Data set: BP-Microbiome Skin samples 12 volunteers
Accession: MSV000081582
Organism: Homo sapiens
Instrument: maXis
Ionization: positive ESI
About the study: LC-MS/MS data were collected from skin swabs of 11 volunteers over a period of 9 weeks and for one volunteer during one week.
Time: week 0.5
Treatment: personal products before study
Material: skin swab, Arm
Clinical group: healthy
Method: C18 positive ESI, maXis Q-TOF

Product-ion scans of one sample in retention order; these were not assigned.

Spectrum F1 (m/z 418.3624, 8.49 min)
strong (>30%): 383.328 149.130 81.066 123.114 107.081 127.105 159.116 121.096 397.191 189.153

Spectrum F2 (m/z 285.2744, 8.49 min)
strong (>30%): 285.278 123.114 141.001 209.187 185.101 89.058 118.967 87.042 240.236 170.091

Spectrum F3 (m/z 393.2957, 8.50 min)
strong (>30%): 393.298
medium (5-30%): 107.085 347.207 85.062 179.094 375.352 151.097 349.663 184.099 226.956

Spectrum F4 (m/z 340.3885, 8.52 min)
strong (>30%): 340.390
medium (5-30%): 191.906 328.223 223.000 80.946 107.087 167.141 338.349 190.888 293.880

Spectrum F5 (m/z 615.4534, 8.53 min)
strong (>30%): 613.419 191.053 177.113 403.281 613.577 263.153 361.238 107.069 113.060 393.318

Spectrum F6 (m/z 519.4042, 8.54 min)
strong (>30%): 214.156 249.205 307.255 382.746 99.080 185.118 424.304 517.849 231.190 232.207

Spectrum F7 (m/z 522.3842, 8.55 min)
strong (>30%): 115.110 519.719 143.108 243.168 301.215 177.111
medium (5-30%): 102.097 117.090 174.143 214.157

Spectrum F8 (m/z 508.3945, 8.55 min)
strong (>30%): 444.814 115.144 109.065 187.893 343.912 173.146 184.885 344.764 449.319 306.897

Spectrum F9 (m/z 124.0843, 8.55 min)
strong (>30%): 124.087
medium (5-30%): 124.047 124.167 124.029

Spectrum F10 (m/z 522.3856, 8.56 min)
strong (>30%): 115.116 173.154 174.156 381.327 243.172 273.187 173.189 249.247 115.101 387.158

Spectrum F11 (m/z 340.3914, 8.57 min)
strong (>30%): 340.395
medium (5-30%): 219.818 216.919 324.314 280.863 338.142 331.684

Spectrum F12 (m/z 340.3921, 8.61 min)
strong (>30%): 340.395
medium (5-30%): 338.284 268.193 320.274 190.898 307.218 240.231 80.946 237.218 208.896

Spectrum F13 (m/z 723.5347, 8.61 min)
strong (>30%): 117.090 357.753 333.207 523.703 101.059 715.014 216.922 244.173 157.124 388.298

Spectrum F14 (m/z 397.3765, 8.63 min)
strong (>30%): 397.379 95.090 368.289 109.103 158.968 203.024 302.279 382.369 105.063 160.118

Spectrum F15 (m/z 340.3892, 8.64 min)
strong (>30%): 340.392
medium (5-30%): 296.291 337.998 134.995 338.270 291.079 190.826 184.897
weak (<5%): 190.898

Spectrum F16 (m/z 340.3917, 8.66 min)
strong (>30%): 340.391
medium (5-30%): 227.131 301.974 175.006 321.312 134.997 338.144 156.143 216.911 325.216

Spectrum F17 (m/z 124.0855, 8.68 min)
strong (>30%): 124.085
medium (5-30%): 123.963 123.068 124.121
weak (<5%): 124.053

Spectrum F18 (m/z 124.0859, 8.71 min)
strong (>30%): 124.087
weak (<5%): 94.025

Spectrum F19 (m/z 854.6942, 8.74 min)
strong (>30%): 854.684 180.113 255.231 248.186 185.116 444.661 253.219 804.792 765.407 677.700

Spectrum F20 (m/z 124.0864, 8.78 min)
strong (>30%): 124.085
medium (5-30%): 95.764

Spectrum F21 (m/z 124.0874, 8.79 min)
strong (>30%): 124.085
medium (5-30%): 108.079

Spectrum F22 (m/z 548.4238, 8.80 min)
strong (>30%): 173.146 214.155 231.191 175.122 233.167 115.112 243.179 188.903 290.235 297.898

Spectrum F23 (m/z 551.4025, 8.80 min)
strong (>30%): 173.152 117.086 304.200 116.112 118.098 184.886 129.065 551.400 189.143 159.104

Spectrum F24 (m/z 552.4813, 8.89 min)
strong (>30%): 552.475 535.471 177.114 363.418 115.964 89.057 283.163 157.101 400.727 253.217

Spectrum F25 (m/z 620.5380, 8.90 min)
strong (>30%): 227.196 620.536 617.433 284.818 173.158 217.191 351.213 226.135 419.254 350.257

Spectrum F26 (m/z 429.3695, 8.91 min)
strong (>30%): 429.367 411.361 95.082
medium (5-30%): 175.107 348.898 109.098 120.962 267.102 82.941 231.169

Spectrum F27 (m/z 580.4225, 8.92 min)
strong (>30%): 214.149 117.090 173.151 571.406 99.081 115.110 301.207 284.063 269.724 427.288

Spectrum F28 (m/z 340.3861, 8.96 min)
strong (>30%): 162.126 297.023 88.073 184.880 308.238 167.018 246.195 208.920 295.883 267.284

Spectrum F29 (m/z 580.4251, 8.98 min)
strong (>30%): 115.111 173.154 214.152 117.087 580.425 571.421 231.196 243.175 174.153 571.907

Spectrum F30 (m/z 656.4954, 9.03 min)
strong (>30%): 99.083 157.118 142.944 648.473 297.271 235.149 133.090 137.108 195.228 443.820

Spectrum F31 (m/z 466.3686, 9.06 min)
strong (>30%): 466.375 134.091 283.270 301.788 325.844 252.878 112.073 109.105 149.059 284.815

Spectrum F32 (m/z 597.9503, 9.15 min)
strong (>30%): 115.108 338.257 327.748 115.137 173.154 134.086 225.077 269.727 290.228 121.102

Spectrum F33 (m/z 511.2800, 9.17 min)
strong (>30%): 142.939 160.955 505.868 381.332 89.058 211.128 107.972 279.881
medium (5-30%): 455.790 131.072

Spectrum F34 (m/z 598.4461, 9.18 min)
strong (>30%): 133.092 268.020 137.131 115.119 291.229 381.088 329.226 132.002 499.366 175.136

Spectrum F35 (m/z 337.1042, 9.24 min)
strong (>30%): 337.105 230.071 88.980 184.894 335.306 131.063 214.134 89.063 251.120 242.835

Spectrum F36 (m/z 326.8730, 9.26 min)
strong (>30%): 90.978 158.962 213.878 148.044 181.054 243.881 325.235
medium (5-30%): 260.144 325.260 123.117

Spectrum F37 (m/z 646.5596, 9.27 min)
strong (>30%): 253.215 646.550 609.524 446.700 440.305 89.061 98.985 368.763 161.126 173.116

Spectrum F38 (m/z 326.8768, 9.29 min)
strong (>30%): 158.963 293.176 282.819
medium (5-30%): 90.978 321.025 245.893 281.146 279.908 311.080 257.853

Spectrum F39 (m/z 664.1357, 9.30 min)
strong (>30%): 117.095 664.133 253.182 159.114 175.130 204.085 471.352 657.159 658.490 309.214

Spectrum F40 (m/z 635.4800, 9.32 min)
strong (>30%): 115.111 173.152 233.178 117.092 627.485 635.486 440.829 633.483 116.116 298.740

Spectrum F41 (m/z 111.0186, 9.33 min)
strong (>30%): 102.008 97.007 74.934 81.085

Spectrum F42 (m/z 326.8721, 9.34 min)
strong (>30%): 158.965 90.975 190.008 233.901 184.883 187.104 286.898 292.148
medium (5-30%): 282.888 261.122

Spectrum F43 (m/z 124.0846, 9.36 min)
strong (>30%): 124.084
medium (5-30%): 92.074

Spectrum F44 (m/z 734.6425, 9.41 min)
strong (>30%): 283.263 226.957 311.294 734.636 242.852
medium (5-30%): 373.269 205.148 190.908 210.066 97.062

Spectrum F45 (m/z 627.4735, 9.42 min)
strong (>30%): 625.487 115.113 619.448 76.072 255.163 157.104 173.152 249.187 486.346 553.320

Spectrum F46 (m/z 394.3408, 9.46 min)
strong (>30%): 394.344
medium (5-30%): 322.251 355.719 120.145 177.143 82.945 158.952 195.125 313.196 159.965

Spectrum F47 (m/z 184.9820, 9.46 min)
strong (>30%): 161.964 179.975 163.969 116.973 114.954 143.954 100.955 128.109 132.967 133.978

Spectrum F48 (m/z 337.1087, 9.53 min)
strong (>30%): 132.982 190.925 321.210 269.131 335.219 335.263 321.281 190.903 200.950 319.271

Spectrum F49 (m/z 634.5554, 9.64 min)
strong (>30%): 255.226 634.553
medium (5-30%): 227.195 632.438 256.233 239.232 256.280 630.931 134.083 451.231

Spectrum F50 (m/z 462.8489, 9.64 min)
strong (>30%): 226.951 158.961 90.978 99.115 150.023 252.870
medium (5-30%): 98.979 149.019 447.367 133.093

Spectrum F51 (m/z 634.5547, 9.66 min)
strong (>30%): 255.227 227.196 634.554 256.230
medium (5-30%): 241.209 242.217 190.007 133.084 213.185 620.398

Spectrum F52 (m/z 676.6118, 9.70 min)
strong (>30%): 283.262 284.266 676.614
medium (5-30%): 311.231 226.947 285.228 307.322 279.213 311.291 99.114

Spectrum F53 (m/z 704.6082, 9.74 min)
strong (>30%): 281.249 704.610 298.863
medium (5-30%): 497.361 121.097 449.286 253.212 302.297 232.121 117.098

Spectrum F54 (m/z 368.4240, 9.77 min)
strong (>30%): 368.425
medium (5-30%): 132.986 283.317 210.909 137.129 80.948 95.085 158.956 195.106 324.826

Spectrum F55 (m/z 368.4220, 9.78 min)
strong (>30%): 368.424 184.899
medium (5-30%): 175.012 233.148 128.955 190.903 254.883 96.921 340.884 90.993

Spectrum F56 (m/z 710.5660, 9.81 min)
strong (>30%): 710.561
medium (5-30%): 324.224 157.119 194.113 338.895 184.881 133.096 185.127 707.460 679.460

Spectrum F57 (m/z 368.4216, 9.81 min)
strong (>30%): 368.426
medium (5-30%): 252.877 184.893 282.819 320.845 322.880 226.961 298.846 280.900 168.035

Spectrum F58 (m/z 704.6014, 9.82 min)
strong (>30%): 281.244 704.597 173.139 219.196 282.244 324.901 159.114 208.134 700.960 529.596

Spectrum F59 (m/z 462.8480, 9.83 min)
strong (>30%): 158.963 226.948 183.218 90.977 120.984 126.030 419.303 387.111 200.941 256.957

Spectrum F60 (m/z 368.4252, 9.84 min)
strong (>30%): 368.422 184.890
medium (5-30%): 252.879 324.795 206.129 320.862 210.885 232.890 326.871 320.156

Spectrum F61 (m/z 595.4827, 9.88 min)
strong (>30%): 595.484
medium (5-30%): 199.175 293.171 352.259 448.297 297.884 362.954 226.944 320.863 362.904

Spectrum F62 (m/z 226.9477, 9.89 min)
strong (>30%): 90.976 158.962
medium (5-30%): 108.985 158.987 171.976 176.976 133.996 116.963 159.961 142.988

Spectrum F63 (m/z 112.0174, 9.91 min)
strong (>30%): 110.016 109.013 93.980 94.933

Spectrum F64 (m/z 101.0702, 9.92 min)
strong (>30%): 101.069
medium (5-30%): 98.006 84.244

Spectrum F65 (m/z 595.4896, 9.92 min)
strong (>30%): 595.483
medium (5-30%): 184.892 252.873 388.856 267.163 256.239 266.248 313.309 593.291 158.965

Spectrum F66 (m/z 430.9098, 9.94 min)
strong (>30%): 226.948 90.975 158.961
medium (5-30%): 227.947 315.198 369.269 215.030 362.921 364.877 294.927

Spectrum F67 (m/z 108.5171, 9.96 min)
strong (>30%): 98.012
medium (5-30%): 97.026 97.009 107.013 88.017 106.013 74.938 89.962 99.007 100.028

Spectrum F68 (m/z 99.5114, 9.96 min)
strong (>30%): 97.009 88.021 98.006 88.003 97.028 78.999 79.017
medium (5-30%): 89.000 89.934

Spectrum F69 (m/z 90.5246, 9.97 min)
strong (>30%): 88.023 79.017 88.002
medium (5-30%): 77.899 83.032 87.004 88.114 87.948

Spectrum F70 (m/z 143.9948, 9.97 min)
strong (>30%): 84.959 143.998 125.985 102.971 84.982 135.972 101.071 126.973 84.908 88.952

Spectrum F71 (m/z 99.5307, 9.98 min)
strong (>30%): 88.021 97.027 97.009 96.009 79.017
medium (5-30%): 88.002 91.029 87.988 95.021 89.002

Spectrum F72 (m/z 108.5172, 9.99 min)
strong (>30%): 98.017 90.948 87.003 89.963
medium (5-30%): 86.006 88.068 95.032 96.012 88.019 79.017

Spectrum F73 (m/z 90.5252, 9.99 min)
strong (>30%): 88.022 79.017

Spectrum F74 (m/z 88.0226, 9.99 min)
strong (>30%): 88.022 76.933
medium (5-30%): 74.948 79.019 86.013 79.066

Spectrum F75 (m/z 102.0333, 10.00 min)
strong (>30%): 88.023 79.018 91.028 97.027
medium (5-30%): 98.028 100.030 84.956 89.024 99.963 89.073

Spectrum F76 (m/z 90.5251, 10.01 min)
strong (>30%): 88.023 79.018 87.000
